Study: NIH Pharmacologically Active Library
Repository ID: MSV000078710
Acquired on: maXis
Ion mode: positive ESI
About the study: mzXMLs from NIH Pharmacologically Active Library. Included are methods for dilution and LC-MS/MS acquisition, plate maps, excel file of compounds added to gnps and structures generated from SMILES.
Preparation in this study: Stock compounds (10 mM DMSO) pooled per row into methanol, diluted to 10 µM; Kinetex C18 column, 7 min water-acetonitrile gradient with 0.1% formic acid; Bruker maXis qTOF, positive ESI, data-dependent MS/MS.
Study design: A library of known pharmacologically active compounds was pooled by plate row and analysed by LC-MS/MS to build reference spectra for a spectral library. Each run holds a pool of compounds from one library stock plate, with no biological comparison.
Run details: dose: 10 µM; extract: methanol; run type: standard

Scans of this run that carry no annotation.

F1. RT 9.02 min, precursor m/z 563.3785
m/z	intensità
561.411	10000
521.365	6835
561.375	5920
389.260	5715
271.061	4895
239.825	4795
402.841	4695
265.152	4490
521.410	4490
350.297	4388
561.500	4285
523.388	4183
447.240	4080
524.287	4080
525.390	4080
357.166	3980
477.132	3980
302.090	3878
398.698	3878
561.314	3775
387.225	3673
356.065	3570
561.557	3570
524.391	3470
560.377	3470
357.038	3367
487.377	3367
558.388	3367

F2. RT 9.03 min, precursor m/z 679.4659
m/z	intensità
679.459	10000
677.455	3594
495.262	3518
459.239	2074
170.097	2037
395.176	2037
453.313	1926
495.305	1926
627.767	1888
633.424	1852
584.896	1741
627.413	1741
652.749	1741
122.099	1704
557.588	1704
291.115	1630
438.278	1593
327.078	1519
411.375	1519
497.254	1519
381.132	1482
165.088	1444
339.086	1444
439.185	1444
415.296	1407
419.219	1407
491.269	1407
551.310	1407

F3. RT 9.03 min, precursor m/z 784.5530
m/z	intensità
122.097	10000
551.325	2727
123.097	2637
290.097	2500
660.941	2455
391.222	2363
424.779	2363
359.196	2318
541.353	2228
252.151	2136
325.163	2136
546.538	2136
532.379	2046
552.356	2046
330.206	2000
563.231	2000
207.025	1909
226.941	1909
663.389	1864
371.951	1818
468.292	1818
670.946	1818
411.282	1682
782.471	1682
782.813	1682
517.446	1591
537.401	1591
618.338	1591

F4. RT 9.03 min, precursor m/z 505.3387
m/z	intensità
505.337	10000
502.431	1785
223.116	1445
322.244	1416
503.308	1416
331.220	1360
180.099	1332
124.071	1304
184.098	1304
121.100	1274
208.106	1246
149.091	1190
109.102	1133
467.332	1133
477.254	1133
372.166	1105
275.225	1077
461.353	1077
503.390	1077
488.296	1048
155.067	1020
220.212	1020
127.026	991
95.087	963
232.130	963
491.450	935
195.097	906
316.213	906

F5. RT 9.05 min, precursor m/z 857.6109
m/z	intensità
755.506	10000
756.496	6152
757.512	3625
243.135	1813
754.500	1758
753.446	1703
537.387	1621
624.439	1566
753.486	1511
757.817	1456
728.543	1401
199.118	1318
783.548	1292
483.487	1263
743.514	1263
754.450	1263
361.202	1236
853.573	1236
341.083	1208
678.188	1208
745.486	1208
200.147	1154
371.168	1154
226.950	1126
343.121	1126
786.459	1126
786.922	1126
807.523	1099

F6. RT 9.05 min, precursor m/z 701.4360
m/z	intensità
645.357	10000
701.428	7681
497.286	2827
698.481	2240
226.956	2213
646.391	2186
228.150	2000
538.405	1893
528.263	1866
699.459	1813
559.291	1707
123.007	1466
223.140	1466
104.072	1414
355.062	1414
470.205	1414
376.232	1387
278.201	1360
327.118	1360
699.497	1306
162.127	1281
496.252	1227
663.450	1227
135.097	1200
353.193	1200
539.424	1200
585.512	1200
353.126	1173

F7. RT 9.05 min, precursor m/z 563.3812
m/z	intensità
523.386	10000
494.352	9674
522.388	8526
162.138	8031
205.099	8031
187.113	7542
318.102	7542
415.263	7216
287.145	7053
139.031	6721
284.222	6721
298.266	6558
312.244	6558
411.306	6558
520.352	6558
95.087	6395
326.930	6395
414.412	6232
561.496	6232
291.295	6069
295.218	6069
310.313	6069
361.239	6069
524.402	5906
148.089	5740
527.714	5740
474.956	5574
523.320	5574

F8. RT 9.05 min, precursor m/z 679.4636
m/z	intensità
679.458	10000
607.371	2751
439.205	2615
677.437	2522
537.371	2477
372.854	2385
251.049	2339
163.115	2294
524.482	2294
147.085	2247
400.826	2111
343.075	2064
676.453	2064
677.058	2064
220.174	2018
329.191	2018
614.695	2018
440.205	1926
614.359	1926
277.140	1881
113.077	1835
254.943	1835
305.090	1835
568.326	1835
494.312	1790
234.221	1743
624.489	1743
446.171	1697

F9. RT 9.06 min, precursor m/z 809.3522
m/z	intensità
226.952	10000
537.384	8032
538.384	5356
199.118	5273
361.133	4724
158.966	4568
545.385	4568
180.080	4487
807.590	4409
198.952	4331
148.108	4253
221.143	3938
756.563	3938
150.119	3857
243.107	3779
295.180	3779
757.517	3779
121.105	3701
694.377	3623
537.659	3308
131.075	3228
151.122	3228
293.156	3228
739.580	3228
447.265	3149
314.238	3071
316.117	3071
198.848	2993

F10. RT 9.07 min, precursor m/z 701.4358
m/z	intensità
645.369	10000
701.430	7715
646.364	6675
699.464	4653
226.951	3699
158.968	2369
228.146	1936
464.269	1792
669.446	1676
56.987	1648
290.223	1619
698.221	1589
265.175	1445
442.207	1416
268.990	1387
617.397	1387
647.385	1387
121.096	1359
191.043	1359
548.373	1329
511.235	1300
315.173	1272
362.928	1272
671.472	1272
295.943	1214
604.303	1214
624.390	1214
73.024	1185

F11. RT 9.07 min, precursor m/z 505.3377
m/z	intensità
381.174	10000
463.300	9426
502.466	9231
109.096	9041
285.176	9041
197.039	8272
327.200	8272
362.284	8077
432.331	8077
306.667	7692
386.340	7692
474.275	7503
175.146	7118
250.161	7118
281.324	6538
298.043	6538
467.324	6538
467.379	6538
320.884	6349
489.312	6349
135.111	6154
293.139	6154
483.325	6154
492.407	6154
503.344	5962
503.384	5962
121.100	5769
180.970	5769

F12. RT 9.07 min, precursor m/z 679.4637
m/z	intensità
679.465	10000
677.447	4062
551.325	2452
537.399	2222
227.205	2184
539.373	2031
184.898	1992
191.029	1992
567.307	1954
550.318	1915
435.208	1877
461.293	1877
677.495	1877
307.102	1840
363.179	1801
399.132	1801
165.147	1763
605.350	1763
493.247	1724
621.360	1686
606.391	1648
318.102	1609
621.398	1609
676.510	1609
363.148	1571
456.205	1571
223.098	1532
383.154	1532

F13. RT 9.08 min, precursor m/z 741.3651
m/z	intensità
158.963	10000
721.740	2776
738.506	2532
226.945	2408
422.260	2408
265.062	2163
225.047	2081
228.123	2041
700.453	2041
429.278	2000
645.346	1959
377.290	1919
551.331	1919
645.379	1919
100.947	1877
621.419	1877
306.904	1837
235.093	1796
252.866	1796
505.339	1796
675.444	1796
685.422	1755
739.639	1674
232.166	1632
367.008	1632
739.427	1632
229.168	1592
699.484	1592

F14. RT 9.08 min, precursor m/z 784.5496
m/z	intensità
122.097	10000
123.096	2440
135.010	1637
499.179	1608
226.962	1577
608.373	1459
57.957	1428
197.968	1399
251.119	1399
265.953	1399
306.175	1399
640.421	1399
741.622	1399
281.037	1370
140.077	1339
669.153	1339
311.256	1310
537.394	1310
607.973	1310
190.147	1279
489.413	1220
560.327	1190
122.128	1161
433.279	1131
157.089	1101
124.091	1071
182.091	1071
219.177	1071

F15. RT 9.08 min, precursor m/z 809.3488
m/z	intensità
158.963	10000
150.128	8750
226.953	5059
537.393	4404
97.126	4226
487.834	3809
807.546	3394
130.160	3274
538.390	3274
252.891	3154
264.874	2976
275.066	2917
184.898	2856
583.140	2798
270.206	2678
294.135	2620
708.461	2620
540.381	2500
741.351	2500
354.309	2440
293.125	2380
136.117	2322
474.505	2262
585.338	2262
129.988	2202
158.885	2142
478.280	2142
332.235	2084

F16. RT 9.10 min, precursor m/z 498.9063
m/z	intensità
226.948	10000
184.887	6699
158.966	5981
142.162	5669
103.039	5054
189.166	4846
95.085	4741
497.372	4741
102.130	4639
274.245	4639
316.199	4639
496.308	4639
280.977	4536
215.042	4434
224.104	4434
275.192	4434
127.077	4331
497.404	4331
319.218	4021
149.137	3918
164.976	3918
311.257	3918
496.377	3918
271.239	3813
236.169	3711
309.241	3711
469.533	3711
491.693	3711

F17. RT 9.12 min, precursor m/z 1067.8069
m/z	intensità
553.388	10000
554.389	3508
313.180	3401
537.389	1794
555.386	1705
314.186	1697
263.197	773
556.376	551
265.966	524
315.176	497
538.407	497
555.007	489
63.050	479
304.190	471
509.262	471
414.785	453
313.261	435
201.038	426
315.202	426
419.977	417
554.055	417
327.280	409
553.308	400
555.460	391
556.388	391
577.359	391
281.047	373
405.234	373

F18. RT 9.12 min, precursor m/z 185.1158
m/z	intensità
116.974	10000
155.059	9907
98.963	7734
171.108	4812
103.997	4341
143.086	4341
178.899	4246
156.063	4150
168.083	4150
129.071	3962
169.072	3962
170.092	3679
126.970	3584
144.084	3584
130.956	3113
159.096	3020
100.955	2925
128.958	2925
114.962	2452
158.953	2452
117.052	1981
159.194	1321

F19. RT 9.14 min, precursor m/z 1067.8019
m/z	intensità
553.387	10000
313.180	8218
554.392	2913
537.395	2393
314.184	1837
538.398	1248
555.384	1054
263.198	978
315.182	541
298.906	534
556.386	534
226.948	479
312.179	451
158.968	423
252.882	402
531.066	374
290.294	367
691.407	361
379.354	354
344.920	347
139.120	340
265.259	333
271.100	333
443.028	333
246.785	326
519.916	326
312.328	319
624.380	319

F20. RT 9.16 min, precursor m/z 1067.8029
m/z	intensità
553.388	10000
313.181	7607
554.391	3098
555.380	1487
315.181	1008
537.389	1008
314.185	952
538.395	783
539.409	462
312.167	406
685.393	383
417.163	332
391.797	299
225.268	287
556.400	287
226.952	276
247.051	276
503.841	276
555.940	276
383.404	270
533.431	270
345.205	265
194.897	259
509.589	259
171.025	253
463.767	253
365.139	248
396.832	248

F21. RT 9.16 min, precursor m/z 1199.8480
m/z	intensità
537.393	10000
538.394	3025
685.431	1897
539.398	1121
553.387	571
686.390	557
1197.727	542
620.276	520
607.389	417
686.445	410
226.956	403
685.605	381
137.953	352
538.168	352
265.963	344
564.234	344
676.396	344
273.205	330
438.753	330
456.841	330
464.393	315
536.765	315
563.219	300
902.601	300
219.172	293
538.251	293
1097.436	293
334.721	286

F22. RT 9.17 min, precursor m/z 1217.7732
m/z	intensità
553.388	10000
1215.752	5068
313.181	4199
554.396	3931
1217.771	2705
314.186	1929
355.067	1809
555.390	1360
701.413	1360
685.433	1241
226.971	762
166.133	748
265.201	748
205.031	703
245.998	703
341.014	703
389.857	703
45.064	688
56.894	658
263.200	658
231.082	643
703.459	643
438.069	613
553.323	613
291.149	598
252.069	583
388.856	583
433.300	583

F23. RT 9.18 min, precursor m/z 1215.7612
m/z	intensità
553.384	10000
1215.749	8555
313.178	4155
554.385	2629
537.394	1672
314.183	1364
1213.728	1315
555.399	1201
685.425	974
212.075	893
645.363	893
686.436	861
113.047	828
603.442	828
617.412	812
556.384	795
218.920	779
333.869	779
546.198	763
226.951	746
548.741	731
340.998	714
985.440	714
536.091	698
553.291	682
973.556	682
263.187	665
316.266	649

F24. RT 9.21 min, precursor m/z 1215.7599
m/z	intensità
553.383	10000
1215.748	9321
313.184	3516
314.190	2031
556.402	1641
554.387	1381
553.226	1328
553.329	1276
468.769	1224
701.457	1224
226.950	1068
555.382	1068
699.439	1068
356.906	1042
779.664	1042
700.490	1016
719.939	1016
133.106	989
768.710	964
459.883	938
556.461	938
682.450	938
687.534	938
847.587	938
481.170	911
753.599	911
809.164	911
1083.521	911

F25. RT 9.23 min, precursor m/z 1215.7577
m/z	intensità
1215.746	10000
553.387	2727
554.393	1801
313.182	1783
263.199	1304
1213.710	1201
837.604	1029
1022.247	961
308.887	927
327.917	892
314.185	858
145.960	840
158.965	840
402.011	737
555.370	737
702.219	703
644.691	686
233.180	669
981.571	669
671.673	652
680.460	635
226.962	617
52.002	600
538.390	600
923.045	600
1199.818	600
270.969	583
479.844	583

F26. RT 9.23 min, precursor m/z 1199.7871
m/z	intensità
537.393	10000
1199.788	9360
538.401	3284
1197.755	2310
540.411	2006
539.392	1642
685.446	1581
186.101	1520
999.385	1520
922.595	1398
404.144	1367
732.312	1338
623.430	1307
686.451	1307
201.139	1277
537.301	1277
271.021	1246
923.581	1246
1000.682	1216
311.935	1155
602.763	1155
219.167	1125
1196.704	1125
480.062	1094
565.228	1094
629.348	1094
733.402	1094
351.777	1064

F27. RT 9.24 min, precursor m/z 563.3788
m/z	intensità
141.968	10000
252.056	8775
106.049	8422
561.765	8075
264.864	7723
553.881	7371
525.435	7197
176.024	7019
194.861	6845
305.246	6845
447.223	6845
561.798	6671
339.761	6493
375.036	6319
404.160	6319
523.398	5967
561.398	5967
493.941	5267
521.378	4915
358.186	4737
435.457	4737
561.380	4563
561.529	3336
348.043	3160
402.214	3160

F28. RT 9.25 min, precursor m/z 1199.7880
m/z	intensità
1199.780	10000
537.392	3962
538.396	2333
947.042	2296
685.408	2185
507.224	2074
1196.270	1963
293.872	1815
459.730	1777
528.890	1666
314.178	1630
539.396	1630
392.762	1555
540.395	1555
607.379	1555
967.820	1519
303.978	1482
507.762	1482
768.010	1407
922.576	1407
778.353	1371
900.587	1333
1017.156	1333
149.062	1296
663.471	1296
788.487	1296
832.560	1260
1197.771	1260

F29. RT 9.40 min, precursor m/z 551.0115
m/z	intensità
115.962	10000
371.782	5356
232.929	5288
422.403	4285
545.952	4285
207.016	3713
209.924	3643
80.879	3572
141.994	3572
166.947	3572
248.916	3501
342.907	3428
117.963	3286
239.998	3215
403.928	3215
475.967	3215
133.975	3071
543.847	3071
371.299	3000
392.171	2930
411.948	2930
319.929	2856
360.366	2856
414.314	2856
113.961	2715
250.933	2715
453.262	2715
474.921	2715

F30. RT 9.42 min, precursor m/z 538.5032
m/z	intensità
395.477	10000
437.798	9326
470.080	8921
392.277	7568
404.468	7432
414.918	7432
324.387	6890
442.474	6890
165.943	6758
411.802	6621
404.849	6353
454.941	6353
150.970	6216
442.958	6216
95.011	6079
191.904	6079
203.114	6079
393.354	6079
168.975	5947
335.212	5947
363.262	5947
468.450	5947
286.838	5811
102.092	5674
214.913	5674
357.135	5674
393.911	5674
409.777	5674

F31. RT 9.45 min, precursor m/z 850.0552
m/z	intensità
808.001	10000
808.996	4624
710.545	3601
323.979	3386
550.869	3279
431.955	3171
162.975	3118
685.662	2957
582.837	2903
118.887	2581
549.576	2312
647.750	2312
693.171	2312
755.102	2258
286.145	2205
495.242	2205
380.281	2097
389.715	2043
810.002	2043
482.074	1990
693.962	1936
737.789	1936
616.635	1882
808.071	1827
277.962	1774
483.334	1774
778.219	1774
551.995	1720

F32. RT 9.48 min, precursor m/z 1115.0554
m/z	intensità
194.035	10000
196.031	5591
195.037	2778
197.073	1736
726.255	1702
587.729	1632
192.022	1528
202.010	1528
176.027	1493
778.414	1459
738.179	1389
852.136	1354
1101.805	1354
175.895	1320
204.032	1320
813.989	1320
193.989	1250
469.343	1250
205.051	1215
785.538	1215
1089.932	1180
195.823	1111
191.111	1077
663.261	1042
1018.509	1042
133.973	1007
582.804	972
164.991	938

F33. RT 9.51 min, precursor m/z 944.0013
m/z	intensità
677.312	10000
943.992	9692
680.247	6494
763.531	6392
922.002	6084
346.318	5156
837.868	5156
376.857	5054
748.199	4846
713.933	4639
760.641	4639
447.273	4536
498.787	4434
157.101	4331
751.884	4331
766.057	4331
729.519	4021
693.668	3711
838.081	3608
866.716	3506
136.073	3401
247.931	3401
814.045	3401
129.102	3298
383.762	3298
530.222	3298
775.030	3298
677.990	3196

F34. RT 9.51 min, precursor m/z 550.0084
m/z	intensità
133.966	10000
115.961	9805
113.967	8447
123.953	6216
309.303	6216
298.953	6118
339.720	5630
430.194	5146
432.281	5146
123.110	5049
323.209	5049
413.367	5049
250.914	4854
138.016	4758
367.447	4661
390.879	4563
215.971	4465
507.788	4465
147.109	4370
184.949	4370
299.932	4370
303.094	4370
356.323	4370
166.942	4272
121.969	4175
131.972	4175
461.015	4175
175.987	4077

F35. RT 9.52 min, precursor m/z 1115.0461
m/z	intensità
194.034	10000
196.035	3577
206.026	1109
440.889	1046
552.135	983
569.931	963
119.083	920
193.947	900
910.870	879
164.194	858
918.720	858
66.960	837
334.178	816
585.107	816
921.990	795
865.474	753
922.060	732
674.057	711
602.239	690
194.116	649
195.033	649
814.119	649
923.020	649
719.469	627
941.439	627
299.980	607
943.987	607
213.989	586

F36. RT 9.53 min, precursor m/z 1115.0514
m/z	intensità
194.033	10000
196.033	4070
197.037	1615
851.525	1309
192.045	1207
149.019	1104
169.944	1043
160.989	1022
616.813	1002
638.170	981
959.164	981
199.053	941
202.009	941
195.060	920
849.592	920
60.959	900
158.977	880
198.155	859
770.890	839
150.975	818
196.132	777
922.016	777
176.003	757
192.023	757
400.260	736
855.199	695
138.173	675
198.044	675

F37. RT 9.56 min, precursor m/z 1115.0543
m/z	intensità
194.036	10000
196.032	3760
176.018	1161
195.037	1109
140.039	988
519.231	988
192.023	901
44.951	780
197.078	780
226.949	762
732.096	762
197.045	728
267.116	710
1072.190	710
697.916	641
143.990	624
999.523	607
105.002	589
85.002	572
675.717	572
839.586	572
494.237	555
960.533	555
678.162	537
683.547	537
1004.203	520
153.996	503
704.879	503

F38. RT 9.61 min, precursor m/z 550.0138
m/z	intensità
115.960	10000
134.977	6943
438.319	6704
321.929	6118
350.994	6001
442.010	6001
91.129	5884
392.798	5767
234.956	5649
133.967	5527
155.000	5527
390.797	5410
170.931	5293
202.960	5293
320.913	5293
329.996	5293
457.986	5059
238.948	4824
451.945	4824
95.010	4707
244.925	4587
113.966	4470
474.943	4470
431.388	4236
250.903	4119
482.979	3999
175.993	3882
249.931	3882

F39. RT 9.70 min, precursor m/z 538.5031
m/z	intensità
424.988	10000
48.977	9092
423.271	8184
353.856	8032
406.489	8032
395.482	7729
376.977	7578
334.724	6968
208.959	6816
457.786	6665
478.751	6665
192.885	6514
135.130	6362
398.880	6362
239.847	6211
255.974	6060
433.947	6060
337.271	5757
459.209	5757
495.123	5605
498.463	5605
441.195	5454
357.790	5303
403.177	5151
483.991	5151
343.262	5000
375.803	5000
468.235	5000

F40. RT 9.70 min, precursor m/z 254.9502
m/z	intensità
168.923	10000
167.919	5566
151.906	5220
150.912	5132
132.904	5044
158.928	4871
234.940	4260
114.951	4175
185.931	4175
234.965	4175
198.932	4087
214.016	4087
144.945	3999
183.913	3826
134.945	3391
195.912	3218
167.893	3130
177.915	3130
178.915	3044
216.943	3044
165.899	2957
200.936	2869
119.951	2783
152.951	2783
221.955	2783
118.946	2695
130.002	2695
196.099	2695

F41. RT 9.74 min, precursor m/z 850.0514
m/z	intensità
807.999	10000
679.484	2112
807.868	1952
351.952	1913
720.842	1832
810.027	1832
572.023	1793
573.862	1753
184.979	1674
503.943	1633
543.341	1633
308.961	1554
568.758	1554
359.947	1514
292.135	1475
343.421	1475
653.064	1475
676.023	1475
807.058	1475
635.966	1394
653.349	1394
808.971	1394
677.809	1355
750.052	1315
141.068	1274
809.951	1235
694.020	1195
808.841	1195

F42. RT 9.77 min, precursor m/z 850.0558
m/z	intensità
808.001	10000
317.946	4294
808.988	3472
603.965	3235
517.065	2764
565.341	2646
803.981	2646
523.967	2588
675.977	2588
676.049	2588
673.159	2471
809.059	2471
622.720	2412
676.990	2412
514.530	2354
531.002	2354
523.758	2294
637.694	2294
441.994	2235
613.654	2235
543.963	2177
706.804	2177
792.734	2059
670.312	2000
693.978	1941
751.557	1882
322.923	1765
436.342	1765

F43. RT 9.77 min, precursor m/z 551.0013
m/z	intensità
115.954	10000
320.923	5981
154.995	5000
257.946	4553
495.991	4553
254.981	4465
473.244	4285
268.139	4197
294.910	4197
95.006	4106
119.953	4019
438.845	4019
517.142	4019
417.005	3840
321.934	3750
453.940	3750
516.048	3750
133.968	3660
246.032	3660
441.517	3660
442.785	3660
516.957	3660
229.934	3572
248.919	3572
232.934	3481
382.804	3481
511.145	3481
545.961	3481

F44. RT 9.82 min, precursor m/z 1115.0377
m/z	intensità
194.033	10000
196.032	4746
521.401	1627
57.980	1547
136.113	1440
193.992	1440
199.062	1360
193.931	1333
176.029	1306
187.069	1306
136.922	1200
510.434	1173
87.909	1067
202.018	1040
515.320	1040
195.077	987
1057.080	987
204.034	960
896.608	960
195.033	933
952.729	933
413.258	906
990.578	906
197.025	853
215.974	853
922.024	853
803.902	800
934.005	800

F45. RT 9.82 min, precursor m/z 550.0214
m/z	intensità
477.310	10000
113.966	9663
55.995	9492
134.977	8984
109.015	8813
236.995	8643
212.919	8477
286.839	8306
345.789	8306
238.954	8135
95.009	7964
335.862	7964
321.935	7798
389.044	7627
424.763	7627
115.958	7290
133.964	7290
318.926	7290
320.920	7290
408.132	7290
180.901	7119
279.957	7119
116.960	6948
247.935	6777
323.883	6777
485.788	6777
97.991	6611
117.954	6611

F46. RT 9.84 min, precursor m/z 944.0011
m/z	intensità
943.989	10000
881.959	3508
450.503	3450
697.344	3450
90.118	3391
431.231	3101
278.942	2808
715.264	2690
671.286	2573
169.006	2515
902.984	2456
789.968	2222
437.187	2106
890.082	2106
673.092	2047
734.247	2047
735.769	2047
808.994	1930
599.830	1871
902.033	1871
747.025	1813
150.971	1754
624.017	1754
613.398	1696
543.820	1637
59.941	1521
811.583	1404
347.019	1345

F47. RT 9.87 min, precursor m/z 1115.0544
m/z	intensità
194.035	10000
196.033	4727
146.962	2109
193.875	2031
175.180	1953
227.073	1875
199.092	1836
204.026	1836
375.286	1680
943.959	1641
174.008	1562
195.035	1562
537.096	1562
844.606	1562
174.943	1523
1003.945	1523
177.008	1484
890.550	1406
938.200	1406
178.018	1367
197.087	1367
213.992	1328
192.023	1250
809.730	1250
939.889	1250
369.874	1211
450.951	1016
944.966	820

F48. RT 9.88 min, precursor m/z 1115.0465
m/z	intensità
194.034	10000
922.040	2771
185.239	2467
126.098	2208
196.033	2078
178.026	2035
176.022	1904
76.094	1862
195.024	1688
832.089	1688
131.132	1646
919.173	1646
250.095	1559
943.762	1559
657.808	1428
814.676	1428
944.960	1428
271.100	1342
191.062	1299
788.978	1299
921.981	1212
166.999	1169
829.949	1169
174.002	1125
790.919	1125
805.149	1125
846.828	1082
715.636	1039

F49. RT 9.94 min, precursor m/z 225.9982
m/z	intensità
128.937	10000
216.896	6274
138.970	5425
120.949	5317
133.097	4893
142.925	4788
100.929	4575
105.936	4575
196.923	4575
141.963	4468
184.968	4468
200.947	4468
95.078	4363
156.974	4363
100.993	3936
115.048	3936
128.953	3936
96.948	3831
170.089	3831
191.916	3831
116.979	3298
135.948	3191
115.931	2874
159.976	2554
